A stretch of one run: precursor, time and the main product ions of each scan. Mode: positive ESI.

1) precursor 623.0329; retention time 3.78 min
[289.9247]=4 | [291.9218]=4
[331.9386]=8 | [351.9468]=6
[353.9446]=4 | [393.9595]=16
[413.9700]=11 | [415.9631]=10
[455.9815]=14 | [457.9781]=4
[475.9871]=16 | [477.9839]=30
[540.0023]=72 | [541.0055]=9
[558.0140]=27 | [559.0177]=4
[623.0318]=100

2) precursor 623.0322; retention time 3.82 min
[269.9167]=4 | [289.9239]=4
[290.9091]=4 | [331.9389]=10
[351.9489]=6 | [353.9434]=6
[393.9619]=16 | [413.9668]=13
[415.9650]=10 | [455.9800]=15
[457.9762]=4 | [475.9880]=19
[477.9845]=29 | [540.0032]=85
[541.0059]=10 | [558.0139]=30
[559.0164]=4 | [623.0323]=100

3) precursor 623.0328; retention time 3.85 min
[289.9240]=6 | [291.9213]=4
[331.9375]=8 | [351.9462]=8
[353.9441]=4 | [373.9527]=4
[393.9606]=17 | [413.9674]=9
[415.9640]=13 | [455.9796]=17
[457.9786]=4 | [475.9885]=21
[477.9852]=32 | [478.9859]=4
[540.0032]=82 | [541.0069]=10
[558.0139]=30 | [623.0328]=100

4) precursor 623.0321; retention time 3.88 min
[289.9255]=4 | [291.9189]=4
[331.9390]=8 | [351.9474]=8
[391.9648]=4 | [393.9603]=16
[413.9687]=11 | [415.9638]=12
[455.9810]=15 | [457.9762]=4
[475.9883]=19 | [477.9843]=34
[540.0037]=80 | [541.0045]=9
[558.0137]=28 | [623.0323]=100

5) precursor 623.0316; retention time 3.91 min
[287.9270]=4 | [289.9236]=6
[331.9401]=7 | [351.9479]=6
[373.9543]=4 | [393.9610]=20
[395.9581]=4 | [413.9657]=11
[415.9631]=12 | [455.9809]=15
[457.9752]=4 | [475.9880]=20
[477.9834]=30 | [478.9775]=4
[540.0027]=72 | [541.0060]=11
[558.0145]=28 | [559.0208]=4
[623.0321]=100

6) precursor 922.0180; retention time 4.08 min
[155.0421]=4 | [195.0617]=6
[349.1593]=11 | [401.1794]=5
[589.2427]=4 | [791.0171]=5
[922.0178]=100

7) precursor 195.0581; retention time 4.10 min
[83.0064]=10 | [90.8951]=5
[110.0249]=21 | [122.9992]=17
[132.9187]=13 | [138.0262]=100
[139.0300]=9 | [142.9175]=4
[150.9320]=16 | [168.9444]=4
[195.0579]=26

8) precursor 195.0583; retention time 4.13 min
[83.0071]=4 | [90.8956]=7
[110.0249]=22 | [122.9986]=18
[132.9181]=13 | [138.0264]=100
[139.0269]=8 | [150.9321]=12
[195.0576]=33

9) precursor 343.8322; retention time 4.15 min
[104.9435]=6 | [104.9854]=12
[110.0251]=4 | [240.2085]=100
[241.2131]=19 | [242.2162]=5

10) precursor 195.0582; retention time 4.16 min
[83.0061]=7 | [90.8959]=5
[110.0248]=27 | [122.9999]=13
[132.9169]=11 | [138.0263]=100
[139.0287]=9 | [150.9310]=12
[195.0588]=30

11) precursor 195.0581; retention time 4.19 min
[68.9870]=4 | [83.0056]=10
[90.8972]=5 | [110.0250]=28
[123.0002]=11 | [132.9163]=8
[138.0264]=100 | [150.9320]=14
[195.0582]=40

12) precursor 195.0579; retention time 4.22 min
[83.0059]=6 | [110.0249]=25
[123.0000]=15 | [132.9175]=9
[138.0264]=100 | [139.0306]=6
[150.9314]=16 | [195.0582]=30

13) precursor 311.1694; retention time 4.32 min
[110.9988]=11 | [153.0176]=22
[181.0174]=5 | [181.0900]=10
[191.0777]=11 | [209.0903]=100
[210.0918]=15 | [237.0878]=16

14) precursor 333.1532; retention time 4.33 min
[98.9249]=7 | [101.9012]=6
[104.9849]=19 | [116.9419]=7
[149.0214]=100 | [150.0222]=8
[179.9307]=10 | [194.9658]=5
[212.9789]=7 | [292.9668]=6
[333.1512]=76

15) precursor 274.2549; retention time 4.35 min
[70.0070]=3 | [88.0235]=9
[98.9289]=2 | [102.0420]=5
[106.0428]=3 | [107.9199]=2
[116.9419]=3 | [134.9635]=2
[150.9319]=2 | [194.9686]=3
[228.2074]=2 | [254.2296]=3
[256.2422]=16 | [274.2537]=100

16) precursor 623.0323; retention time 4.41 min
[287.9301]=4 | [289.9241]=4
[331.9401]=9 | [351.9464]=6
[393.9603]=14 | [413.9660]=9
[415.9636]=12 | [455.9786]=13
[457.9785]=4 | [475.9870]=17
[477.9837]=27 | [478.9822]=4
[540.0031]=81 | [541.0068]=7
[558.0156]=26 | [623.0312]=100

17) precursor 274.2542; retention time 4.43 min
[70.0097]=5 | [98.9265]=12
[148.9803]=5 | [178.9736]=5
[194.9727]=6 | [256.2432]=12
[274.2544]=100

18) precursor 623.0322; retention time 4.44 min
[125.9483]=4 | [269.9180]=4
[287.9292]=4 | [289.9260]=7
[291.9191]=4 | [331.9389]=9
[351.9484]=6 | [353.9409]=5
[393.9608]=19 | [395.9581]=4
[413.9679]=13 | [415.9630]=14
[455.9795]=20 | [457.9771]=4
[475.9878]=21 | [477.9831]=38
[540.0026]=94 | [541.0039]=8
[558.0142]=35 | [623.0323]=100

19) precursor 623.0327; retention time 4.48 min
[269.9159]=4 | [287.9287]=5
[289.9250]=5 | [331.9417]=8
[351.9442]=6 | [353.9435]=4
[393.9602]=14 | [413.9665]=10
[415.9636]=12 | [455.9806]=17
[457.9771]=5 | [475.9883]=19
[477.9842]=34 | [478.9817]=4
[540.0032]=78 | [541.0058]=10
[558.0135]=31 | [623.0328]=100

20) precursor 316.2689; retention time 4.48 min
[81.0152]=22 | [95.0361]=19
[97.0511]=8 | [98.9254]=6
[100.9541]=4 | [104.9858]=34
[105.0209]=5 | [109.0546]=20
[116.9417]=7 | [119.0432]=19
[121.0577]=7 | [123.0747]=8
[134.9603]=6 | [135.0741]=9
[137.0933]=5 | [142.0910]=6
[147.0789]=10 | [149.0220]=100
[150.0230]=5 | [155.0710]=10
[176.9613]=5 | [194.9698]=7
[263.2168]=6 | [292.9691]=7

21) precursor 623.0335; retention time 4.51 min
[269.9187]=4 | [287.9272]=4
[289.9244]=5 | [291.9215]=4
[331.9398]=10 | [351.9451]=6
[353.9425]=5 | [393.9595]=16
[413.9693]=12 | [415.9638]=13
[455.9815]=13 | [457.9764]=4
[475.9882]=19 | [477.9847]=31
[478.9846]=5 | [540.0024]=81
[541.0065]=9 | [558.0140]=31
[559.0150]=4 | [623.0321]=100

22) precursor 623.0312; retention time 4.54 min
[289.9243]=5 | [331.9373]=7
[351.9459]=7 | [353.9446]=5
[373.9513]=4 | [393.9593]=18
[413.9698]=11 | [415.9640]=16
[455.9807]=19 | [457.9784]=5
[475.9881]=19 | [477.9846]=30
[540.0040]=75 | [541.0059]=9
[558.0142]=31 | [623.0317]=100

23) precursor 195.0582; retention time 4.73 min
[83.0065]=7 | [94.9987]=5
[108.9948]=4 | [110.0258]=25
[122.9992]=13 | [132.9171]=11
[138.0266]=100 | [139.0301]=7
[150.9304]=9 | [195.0584]=29

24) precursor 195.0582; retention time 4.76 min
[72.8796]=4 | [83.0070]=7
[108.9924]=6 | [110.0248]=24
[123.0000]=18 | [132.9180]=8
[138.0267]=100 | [139.0296]=4
[150.9312]=5 | [195.0578]=27

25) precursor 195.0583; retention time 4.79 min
[83.0060]=12 | [90.8969]=4
[108.9927]=8 | [110.0255]=22
[122.9997]=13 | [132.9167]=6
[138.0266]=100 | [139.0312]=8
[142.9135]=5 | [150.9312]=9
[195.0577]=28

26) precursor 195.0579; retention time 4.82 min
[110.0256]=18 | [123.0000]=11
[132.9174]=7 | [138.0261]=100
[139.0285]=7 | [150.9288]=5
[195.0587]=30

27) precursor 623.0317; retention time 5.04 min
[125.9473]=5 | [289.9253]=5
[290.9087]=4 | [331.9393]=8
[351.9450]=8 | [353.9430]=5
[393.9607]=16 | [413.9694]=13
[415.9615]=11 | [416.9495]=4
[455.9821]=16 | [457.9814]=5
[475.9883]=20 | [477.9850]=33
[540.0037]=83 | [541.0080]=10
[558.0139]=35 | [623.0319]=100

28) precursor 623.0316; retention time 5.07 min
[289.9247]=6 | [329.9443]=4
[331.9390]=10 | [351.9476]=8
[353.9451]=5 | [393.9612]=17
[413.9691]=14 | [415.9616]=10
[455.9823]=17 | [457.9785]=5
[475.9897]=18 | [477.9849]=37
[478.9821]=4 | [540.0023]=90
[541.0035]=9 | [558.0143]=33
[559.0208]=5 | [623.0317]=100

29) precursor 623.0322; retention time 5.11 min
[125.9501]=5 | [289.9264]=6
[291.9196]=4 | [331.9390]=12
[351.9487]=8 | [353.9423]=6
[391.9644]=4 | [393.9600]=18
[413.9681]=14 | [415.9643]=13
[455.9836]=16 | [457.9789]=5
[475.9888]=19 | [477.9846]=37
[540.0032]=89 | [541.0048]=10
[558.0163]=31 | [623.0325]=100

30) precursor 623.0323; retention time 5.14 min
[289.9243]=5 | [331.9399]=9
[351.9462]=6 | [393.9605]=12
[413.9669]=12 | [415.9635]=13
[416.9553]=4 | [455.9805]=15
[475.9884]=16 | [477.9836]=28
[540.0032]=82 | [541.0064]=9
[558.0135]=26 | [559.0144]=4
[623.0311]=100

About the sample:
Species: Bacteroides vulgatus
MS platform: impact HD
Study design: Human gut bacteria were grown anaerobically in diluted BHI supplemented with coffee extract or a chemical mixture to study microbial biotransformation. Cultures of four species are compared with uninoculated medium controls and unsupplemented cultures.
Extract: 50% methanol-water
Medium: diluted BHI
Setting: anaerobic
Treatment: coffee extract
Strain: ATCC 8482
Time: 48 h
Data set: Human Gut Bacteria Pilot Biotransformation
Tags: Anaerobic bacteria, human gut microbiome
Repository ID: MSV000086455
